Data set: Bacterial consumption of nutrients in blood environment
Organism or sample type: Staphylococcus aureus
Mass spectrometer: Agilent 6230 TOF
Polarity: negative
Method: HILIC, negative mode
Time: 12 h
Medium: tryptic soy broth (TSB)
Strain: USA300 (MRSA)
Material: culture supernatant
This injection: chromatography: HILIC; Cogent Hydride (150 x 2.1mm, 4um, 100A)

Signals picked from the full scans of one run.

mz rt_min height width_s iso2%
1033.490 13.01 1.4e4 5 -
323.071 13.01 5.4e3 66 -
162.908 13.04 1.1e4 24 -
137.006 13.04 6.4e3 50 -
745.446 13.04 5.4e3 6 -
153.973 13.04 5.3e3 38 -
781.423 13.06 1.5e4 6 38
885.504 13.09 6.7e3 6 -
757.446 13.11 3.5e4 5 10
152.979 13.11 6.7e3 34 -
232.940 13.11 6.6e3 17 -
592.274 13.11 5.3e3 7 -
196.943 13.13 2.5e4 41 -
222.983 13.13 6.1e3 35 -
168.948 13.14 1.5e4 41 -
622.284 13.14 8.2e3 5 -
298.936 13.14 7.9e3 6 -
324.941 13.16 2.5e4 37 -
246.960 13.16 2.2e4 28 -
264.937 13.16 1.4e4 88 24
111.871 13.16 6.5e3 6 -
214.960 13.18 1.8e4 39 -
212.963 13.19 1.8e4 38 -
174.970 13.19 5.5e3 13 -
885.400 13.21 5.4e3 6 -
407.168 13.21 5.2e3 53 -
272.963 13.23 6.2e3 157 -
236.962 13.24 9.8e3 19 -
136.888 13.26 1.2e4 161 -
136.862 13.26 1.2e4 156 -
280.937 13.28 1.4e4 157 -
335.059 13.28 1.3e4 99 -
246.927 13.29 2.6e4 55 -
267.848 13.29 8.0e3 155 -
144.922 13.31 3.1e4 152 -
236.957 13.31 9.9e3 13 -
220.925 13.31 5.9e3 38 -
228.972 13.34 3.0e4 14 -
241.824 13.34 8.2e3 22 -
1037.998 13.34 7.5e3 252 -
